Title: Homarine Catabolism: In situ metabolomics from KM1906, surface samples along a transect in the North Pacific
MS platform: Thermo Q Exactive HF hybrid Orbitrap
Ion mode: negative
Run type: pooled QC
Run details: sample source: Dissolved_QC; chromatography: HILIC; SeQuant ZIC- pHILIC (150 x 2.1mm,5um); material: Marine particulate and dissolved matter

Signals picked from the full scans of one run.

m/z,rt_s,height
83.024,599,2.3e5
103.998,599,2.3e5
99.925,599,7.9e4
135.970,599,6.5e4
196.936,599,5.6e4
109.040,599,2.4e5
212.018,599,1.7e5
68.013,599,9.9e4
82.040,599,9.2e4
110.035,599,7.8e4
89.023,599,6.4e4
61.001,600,2.3e5
212.134,600,1.4e5
177.981,600,1.0e5
138.019,601,7.1e4
65.013,602,1.8e5
136.051,602,8.1e4
118.040,602,5.0e4
177.495,603,6.6e4
170.996,603,5.4e4
132.056,604,2.2e5
131.035,604,1.1e5
120.056,604,1.0e5
121.051,604,9.7e4
130.040,604,7.9e4
107.035,605,2.5e5
283.630,606,7.8e4
135.970,607,7.7e4
215.082,609,6.9e4
171.139,609,6.4e4
161.045,610,6.7e4
112.998,610,6.4e4
159.066,610,5.5e4
196.936,610,8.1e4
403.979,611,1.7e5
61.036,611,7.9e4
176.929,611,7.4e4
222.926,611,5.7e4
122.071,611,4.1e4
227.058,612,8.9e4
118.926,612,5.0e4
212.133,613,1.3e5
291.988,613,1.0e5
206.163,613,4.6e4
251.995,614,1.6e5
120.056,615,1.2e5
145.051,615,9.5e4
204.088,615,7.6e4
65.013,617,9.2e4
146.097,617,8.7e4
123.055,617,7.8e4
140.965,617,6.2e4
136.936,617,5.2e4
227.033,618,1.1e5
370.869,618,7.3e4
184.937,619,7.6e4
72.992,619,4.6e4
88.003,621,6.6e4
124.087,621,4.3e4
146.965,622,2.5e5
179.997,622,9.2e4
298.914,622,7.4e4
256.237,622,1.0e5
228.915,622,8.2e4
157.011,622,7.5e4
61.037,623,7.1e4
167.057,624,5.8e4
82.040,625,2.6e5
163.062,625,2.6e5
81.045,625,2.4e5
123.055,625,2.2e5
134.035,625,2.0e5
150.066,625,1.9e5
110.035,625,1.8e5
105.045,625,1.8e5
130.040,625,1.7e5
121.051,625,1.6e5
95.024,625,1.5e5
86.024,625,1.4e5
98.024,625,1.1e5
227.037,625,8.3e4
96.008,625,5.7e4
358.881,626,7.8e4
63.961,626,7.2e4
215.083,626,6.8e4
74.993,627,6.8e4
61.036,628,9.0e4
239.140,629,6.3e4
161.045,630,7.1e4
196.936,630,6.9e4
222.926,631,6.0e4
212.240,632,1.1e5
171.139,632,6.1e4
332.884,634,5.5e4
221.023,635,2.5e5
406.869,635,7.5e4
89.023,635,6.6e4
124.065,635,4.8e4
176.929,637,1.0e5
211.787,637,6.5e4
244.906,638,7.1e4
200.944,638,6.6e4
63.961,639,6.8e4
298.914,640,8.1e4
114.933,640,7.6e4
112.998,640,5.2e4
254.907,641,7.1e4
93.017,641,6.1e4
206.047,642,5.6e4
107.035,643,2.0e5
132.056,643,1.7e5
72.992,643,7.9e4
88.003,643,5.7e4
212.132,645,1.3e5
184.967,645,9.3e4
293.892,645,8.0e4
215.082,645,5.2e4
328.879,646,7.8e4
178.962,646,6.6e4
406.903,646,5.6e4
334.896,647,1.2e5
196.936,648,6.4e4
124.091,648,4.5e4
294.889,649,7.7e4
89.023,649,7.7e4
63.961,649,4.0e4
184.937,650,7.0e4
312.899,650,6.1e4
406.869,650,5.7e4
356.862,650,4.3e4
174.962,651,1.3e5
400.868,651,6.9e4
200.945,652,5.6e4
358.881,653,7.5e4
85.028,653,6.4e4
124.000,653,4.8e4
195.939,654,9.2e4
332.885,654,6.7e4
199.170,655,9.5e4
61.036,655,7.4e4
129.035,655,7.1e4
77.968,656,1.0e5
127.025,656,1.0e5
107.035,657,2.4e5
328.879,657,5.2e4
155.059,658,2.2e5
168.024,658,7.9e4
171.138,659,5.9e4
91.058,660,2.3e5
212.240,660,1.3e5
459.327,660,5.7e4
228.915,661,7.0e4
85.028,661,7.7e4
177.041,661,4.3e4
130.027,662,1.6e5
273.990,662,1.1e5
208.934,663,1.0e5
233.997,663,6.8e4
61.036,664,9.2e4
74.993,664,7.0e4
130.040,664,6.8e4
215.083,664,6.7e4
216.030,665,6.1e4
89.023,665,5.9e4
312.900,666,9.8e4
115.003,666,4.5e4
91.029,667,1.7e5
138.019,667,8.5e4
406.903,667,5.3e4
107.035,668,2.6e5
234.922,668,1.4e5
227.057,668,8.7e4
136.936,668,6.4e4
233.924,669,1.9e5
135.035,669,7.6e4
140.965,669,7.3e4
227.033,670,1.2e5
156.951,670,5.5e4
171.139,671,8.2e4
61.970,671,6.1e4
370.869,672,1.1e5
354.866,672,9.1e4
140.977,672,7.5e4
200.945,672,6.5e4
83.024,673,1.9e5
96.984,673,1.6e5
244.906,673,8.2e4
144.975,674,1.9e5
256.915,674,1.1e5
196.936,674,6.9e4
63.961,674,5.9e4
78.966,675,1.2e5
98.024,675,8.7e4
222.926,675,6.7e4
216.922,676,1.4e5
256.237,676,8.5e4
124.023,676,4.4e4
146.965,676,1.1e5
249.970,676,1.0e5
61.037,676,7.7e4
85.028,676,6.1e4
254.907,677,7.4e4
283.630,677,7.3e4
157.989,677,6.7e4
276.932,677,4.6e4
332.885,678,8.5e4
300.904,679,1.9e5
311.902,679,1.2e5
178.962,679,4.8e4
122.032,680,1.2e5
292.892,681,2.5e5
406.903,681,5.7e4
124.000,681,4.8e4
212.132,682,1.3e5
322.887,682,1.3e5
257.013,683,8.5e4
215.083,683,5.2e4
328.880,684,9.2e4
206.950,684,5.6e4
173.045,685,8.3e4
136.936,686,5.4e4
148.025,687,5.2e4
131.045,688,4.5e4
459.328,689,6.0e4
350.044,690,9.1e4
89.023,690,5.1e4
208.934,690,7.3e4
114.934,690,5.0e4
313.931,691,1.8e5
429.019,691,1.4e5
416.988,691,8.0e4
293.892,691,5.9e4
525.006,691,4.6e4
129.055,693,7.5e4
63.961,693,5.9e4
395.005,694,2.0e5
204.088,694,5.7e4
138.019,694,4.7e4
139.032,695,1.3e5
432.990,696,7.7e4
341.110,696,7.2e4
123.055,696,7.0e4
590.952,697,4.6e4
171.139,698,6.6e4
184.938,698,5.6e4
91.980,699,5.0e4
212.235,700,2.2e5
135.035,700,6.9e4
132.056,701,2.0e5
212.240,701,1.3e5
145.051,701,1.1e5
244.906,702,7.2e4
117.018,702,7.3e4
215.082,703,5.7e4
88.003,704,4.2e4
200.945,706,7.5e4
61.037,706,6.5e4
206.950,706,6.4e4
178.962,706,6.4e4
93.017,707,6.8e4
356.862,707,5.6e4
74.993,708,8.6e4
228.915,708,7.7e4
74.024,709,7.9e4
206.163,709,5.5e4
370.869,710,8.9e4
227.058,710,8.6e4
91.980,710,5.5e4
157.989,710,4.7e4
222.926,711,8.5e4
211.067,711,4.8e4
104.034,712,1.4e5
272.884,712,7.7e4
312.900,712,7.6e4
215.083,712,5.6e4
199.018,715,7.9e4
65.013,715,7.5e4
138.019,715,5.9e4
61.026,715,4.8e4
98.951,715,4.5e4
147.029,715,4.4e4
244.906,716,8.7e4
98.024,716,6.3e4
156.954,717,2.7e5
212.235,717,2.1e5
370.869,718,7.5e4
227.035,719,1.1e5
83.024,720,1.1e5
328.879,720,1.0e5
140.977,720,6.4e4
199.170,720,6.2e4
228.915,720,6.2e4
276.932,720,5.3e4
146.045,721,1.1e5
150.937,721,1.0e5
398.874,721,8.0e4
134.960,721,6.8e4
140.965,722,7.9e4
215.081,722,7.0e4
63.961,722,6.6e4
212.132,723,1.4e5
272.922,723,8.5e4
358.881,724,7.2e4
80.011,725,1.5e5
157.011,725,1.0e5
206.163,725,6.9e4
334.880,725,6.8e4
96.969,725,6.0e4
196.936,726,1.0e5
230.021,726,9.6e4
406.903,726,6.0e4
171.139,726,5.8e4
91.029,729,2.2e5
184.967,729,1.2e5
138.019,729,6.9e4
222.926,729,6.0e4
61.036,730,8.5e4
262.908,730,1.6e5
256.237,730,1.1e5
206.950,730,7.7e4
227.037,730,7.5e4
272.884,730,6.8e4
244.906,730,5.7e4
112.985,731,1.6e5
115.039,731,8.8e4
178.962,732,4.8e4
122.024,733,9.6e4
140.965,733,7.2e4
146.097,733,6.5e4
166.014,734,2.0e5
181.014,734,1.3e5
204.913,734,1.3e5
132.029,734,1.2e5
334.897,734,1.1e5
227.058,734,7.7e4
116.962,734,6.2e4
124.073,734,5.9e4
294.904,736,1.9e5
215.082,738,6.8e4
63.961,739,7.5e4
61.017,740,2.0e5
94.992,740,8.6e4
272.883,740,6.4e4
61.037,741,7.8e4
312.900,741,5.9e4
124.095,741,5.1e4
132.056,743,1.8e5
92.024,743,1.3e5
220.976,743,8.9e4
406.903,743,7.3e4
212.240,743,7.6e4
459.328,744,5.9e4
65.013,745,8.0e4
375.119,745,7.4e4
707.307,746,9.2e4
565.079,746,7.3e4
242.997,746,7.0e4
397.114,747,2.1e5
459.114,747,2.1e5
355.154,747,1.4e5
146.965,748,2.0e5
374.128,748,1.5e5
415.125,748,8.7e4
249.970,748,6.6e4
88.003,748,4.3e4
391.096,749,1.1e5
729.290,749,7.1e4
503.079,749,6.9e4
227.037,750,8.9e4
415.141,750,7.3e4
431.089,751,1.2e5
473.083,751,8.5e4
389.127,751,6.6e4
497.061,752,5.3e4
135.970,752,4.9e4
147.029,753,1.0e5
120.037,753,9.7e4
176.929,754,6.2e4
146.024,755,5.2e4
143.026,755,6.3e4
211.912,756,2.4e5
102.027,756,9.2e4
135.035,756,8.0e4
117.928,756,6.4e4
95.975,757,1.0e5
91.980,757,4.2e4
195.939,758,6.6e4
232.991,759,1.4e5
89.023,759,5.9e4
138.019,760,1.1e5
204.088,760,5.3e4
459.328,762,7.5e4
338.955,762,7.0e4
94.029,762,5.7e4
215.083,762,5.6e4
272.884,762,5.4e4
87.008,762,5.2e4
170.009,763,9.7e4
182.009,764,1.4e5
298.963,764,1.2e5
